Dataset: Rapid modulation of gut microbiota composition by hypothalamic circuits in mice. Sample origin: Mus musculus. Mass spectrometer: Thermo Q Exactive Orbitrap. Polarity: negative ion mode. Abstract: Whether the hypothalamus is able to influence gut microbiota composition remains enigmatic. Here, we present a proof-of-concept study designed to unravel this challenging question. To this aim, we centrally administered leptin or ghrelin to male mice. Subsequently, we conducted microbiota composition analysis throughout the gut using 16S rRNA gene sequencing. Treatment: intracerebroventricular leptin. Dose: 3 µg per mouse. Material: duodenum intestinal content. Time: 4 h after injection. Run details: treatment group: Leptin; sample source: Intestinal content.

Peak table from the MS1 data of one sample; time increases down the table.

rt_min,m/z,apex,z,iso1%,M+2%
4.66,243.9924,6.0e4,-,-,-
4.66,89.0281,5.5e4,-,-,-
4.66,211.0290,5.5e4,-,-,-
4.66,430.1944,4.2e4,-,-,-
4.66,162.0320,4.2e4,-,-,-
4.72,131.0362,5.6e5,-,-,-
4.72,66.0097,4.1e5,-,-,-
4.72,239.0775,4.1e5,-,-,-
4.72,570.3112,2.6e5,1,33,-
4.72,71.0139,2.6e5,-,-,-
4.72,113.0258,2.0e5,-,-,-
4.72,350.1281,1.8e5,1,19,-
4.72,347.1351,1.8e5,-,-,-
4.72,93.0101,1.5e5,-,-,-
4.72,183.0006,1.3e5,-,-,-
4.72,255.0723,1.3e5,-,-,-
4.72,240.0647,1.3e5,-,-,-
4.72,278.9858,1.2e5,-,-,-
4.72,84.0096,1.1e5,-,-,-
4.72,290.0813,9.7e4,-,-,-
4.72,101.0255,9.1e4,-,-,-
4.72,138.9719,8.4e4,-,-,-
4.72,267.0831,7.2e4,-,-,-
4.72,164.0478,6.6e4,-,-,-
4.72,228.9017,4.0e4,-,-,-
4.72,187.9425,3.6e4,-,-,-
4.72,390.1598,3.6e4,-,-,-
4.72,194.1043,3.4e4,-,-,-
4.77,169.0517,4.7e5,1,8,-
4.77,134.8959,1.5e5,-,-,-
4.77,245.0779,1.4e5,-,-,-
4.77,265.0823,1.0e5,-,-,-
4.77,229.0098,1.0e5,-,-,-
4.77,90.9945,8.0e4,-,-,-
4.77,430.2083,6.6e4,-,-,-
4.77,251.0410,5.2e4,-,-,-
4.77,92.9755,4.7e4,-,-,-
4.77,152.9970,4.6e4,-,-,-
4.77,136.8928,4.6e4,-,-,-
4.77,128.0115,3.8e4,-,-,-
4.77,165.0204,3.2e4,-,-,-
4.77,141.0319,3.0e4,-,-,-
4.82,223.0499,4.7e5,-,-,-
4.82,281.0543,3.7e5,-,-,-
4.82,83.0255,3.7e5,-,-,-
4.82,154.9998,3.7e5,-,-,-
4.82,291.0833,3.0e5,1,17,-
4.82,225.0466,1.8e5,-,-,-
4.82,702.3659,1.1e5,-,-,-
4.82,417.1996,1.0e5,-,-,-
4.82,155.8754,9.9e4,-,-,-
4.82,268.0308,9.8e4,-,-,-
4.82,139.0049,9.7e4,-,-,-
4.82,116.9085,7.8e4,-,-,-
4.82,127.0526,5.4e4,-,-,-
4.82,535.2537,5.4e4,-,-,-
4.82,379.0984,4.6e4,-,-,-
4.82,312.9291,4.4e4,-,-,-
4.88,259.0223,5.0e5,1,10,27
4.88,245.9842,3.7e5,-,-,-
4.88,99.0097,3.2e5,-,-,-
4.88,157.0284,3.0e5,-,-,-
4.88,286.0413,2.5e5,-,-,-
4.88,237.0255,2.2e5,-,-,-
4.88,162.8402,2.0e5,-,-,-
4.88,211.0022,1.8e5,-,-,-
4.88,122.9771,1.4e5,-,-,-
4.88,208.9862,1.3e5,-,-,-
4.88,145.0631,1.3e5,-,-,-
4.88,236.0603,1.2e5,-,-,-
4.88,738.5094,1.0e5,-,-,-
4.88,243.0093,9.9e4,-,-,-
4.88,161.0466,9.5e4,-,-,-
4.88,145.0154,8.6e4,-,-,-
4.88,332.1465,8.4e4,-,-,-
4.88,156.0063,7.7e4,-,-,-
4.88,501.2309,7.5e4,-,-,-
4.88,185.0141,7.2e4,-,-,-
4.88,297.0464,6.7e4,-,-,-
4.88,218.0132,6.5e4,-,-,-
4.88,212.9996,6.3e4,-,-,-
4.88,363.1300,6.2e4,-,-,-
4.88,525.2694,6.1e4,-,-,-
4.88,318.9632,6.0e4,-,-,-
4.88,137.0004,5.8e4,-,-,-
4.88,157.8732,5.3e4,-,-,-
4.88,189.0415,5.2e4,-,-,-
4.88,274.0235,5.2e4,-,-,-
4.88,577.1600,5.0e4,-,-,-
4.88,178.0270,4.3e4,-,-,-
4.88,453.1755,4.3e4,-,-,-
4.88,194.9896,4.2e4,-,-,-
4.88,149.9892,4.1e4,-,-,-
4.88,143.0837,3.9e4,-,-,-
4.88,169.0155,3.8e4,-,-,-
4.88,107.9951,3.5e4,-,-,-
4.88,557.3358,3.3e4,-,-,-
4.93,404.1928,7.3e5,1,18,-
4.93,134.8663,6.6e5,-,-,-
4.93,133.0155,4.8e5,-,-,-
4.93,175.0258,3.5e5,-,-,-
4.93,136.8644,3.3e5,-,-,-
4.93,411.1083,2.9e5,-,-,-
4.93,440.1693,2.2e5,-,-,-
4.93,160.8431,2.1e5,-,-,-
4.93,241.0125,2.0e5,-,-,-
4.93,71.0139,1.8e5,-,-,-
4.93,142.9998,1.7e5,-,-,-
4.93,392.1387,1.5e5,-,-,-
4.93,245.1142,1.4e5,-,-,-
4.93,126.9542,1.3e5,-,-,-
4.93,236.0052,1.3e5,-,-,-
4.93,100.0049,1.1e5,-,-,-
4.93,191.0203,1.1e5,-,-,-
4.93,438.1270,1.1e5,-,-,-
4.93,530.2785,1.0e5,-,-,-
4.93,467.1880,9.1e4,-,-,-
4.93,201.0540,8.9e4,-,-,-
4.93,80.9656,7.6e4,-,-,-
4.93,265.1477,6.4e4,-,-,-
4.93,250.9870,6.3e4,-,-,-
4.93,289.0151,5.9e4,-,-,-
4.93,330.1306,5.7e4,-,-,-
4.93,164.8373,5.7e4,-,-,-
4.93,152.9875,5.6e4,-,-,-
4.93,189.0048,5.5e4,-,-,-
4.93,238.0208,5.4e4,-,-,-
4.93,196.9767,5.3e4,-,-,-
4.93,91.0152,5.3e4,-,-,-
4.93,391.1549,5.0e4,-,-,-
4.93,128.9844,5.0e4,-,-,-
4.93,158.0106,4.9e4,-,-,-
4.93,188.0107,4.4e4,-,-,-
4.93,714.5106,4.3e4,-,-,-
4.93,339.2003,3.6e4,-,-,-
4.93,415.1614,3.0e4,-,-,-
4.93,190.0191,3.0e4,-,-,-
4.99,327.0756,3.0e5,1,36,48
4.99,375.1320,2.7e5,-,-,-
4.99,255.0885,2.2e5,-,-,-
4.99,354.0945,2.1e5,-,-,-
4.99,228.9826,2.1e5,-,-,-
4.99,228.0517,1.8e5,-,-,-
4.99,183.0052,1.5e5,-,-,-
4.99,159.0310,1.2e5,-,-,-
4.99,118.9054,9.3e4,-,-,-
4.99,305.0125,6.7e4,-,-,-
4.99,187.0986,5.0e4,-,-,-
4.99,161.0111,4.4e4,-,-,-
4.99,140.0002,3.4e4,-,-,-
4.99,194.0829,2.6e4,-,-,-
5.04,349.0890,5.8e5,-,-,-
5.04,333.0940,4.6e5,-,-,-
5.04,535.1674,3.8e5,1,19,-
5.04,111.0101,3.7e5,-,-,-
5.04,85.0300,2.5e5,-,-,-
5.04,539.1810,1.6e5,-,-,-
5.04,806.3934,1.5e5,1,35,-
5.04,756.3422,1.5e5,1,42,-
5.04,61.9863,1.4e5,-,-,-
5.04,140.0365,1.2e5,-,-,-
5.04,391.1002,8.6e4,-,-,-
5.04,337.1042,6.5e4,-,-,-
5.04,123.9723,5.9e4,-,-,-
5.04,206.0500,5.1e4,-,-,-
5.04,244.9858,4.4e4,-,-,-
5.04,69.7612,4.2e4,-,-,-
5.04,229.0884,3.7e4,-,-,-
5.04,222.0272,3.5e4,-,-,-
5.10,357.0553,3.8e5,-,-,-
5.10,443.1318,2.3e5,-,-,-
5.10,371.0056,2.2e5,-,-,-
5.10,91.0279,1.6e5,-,-,-
5.10,390.0978,1.6e5,-,-,-
5.10,200.0570,1.5e5,-,-,-
5.10,373.0025,1.4e5,-,-,-
5.10,110.0260,9.2e4,-,-,-
5.10,278.9693,5.7e4,-,-,-
5.10,84.2637,3.8e4,-,-,-
5.15,239.9975,5.0e5,1,12,-
5.15,187.0037,2.8e5,-,-,-
5.15,257.0526,2.5e5,-,-,-
5.15,197.0322,2.1e5,-,-,-
5.15,265.0186,1.1e5,-,-,-
5.15,664.3035,9.5e4,-,-,-
5.15,189.0004,9.4e4,-,-,-
5.15,108.0211,9.3e4,-,-,-
5.15,191.0105,8.5e4,-,-,-
5.15,362.1029,7.9e4,-,-,-
5.15,343.0099,5.7e4,-,-,-
5.15,122.0010,5.6e4,-,-,-
5.15,241.0584,5.1e4,-,-,-
5.21,470.3481,1.5e5,-,-,-
5.21,706.3134,1.3e5,-,-,-
5.21,151.0361,1.3e5,-,-,-
5.21,130.9311,1.2e5,-,-,-
5.21,472.3648,9.8e4,-,-,-
5.21,146.0260,3.7e4,-,-,-
5.21,555.3199,3.6e4,-,-,-
5.26,468.3326,1.7e5,-,-,-
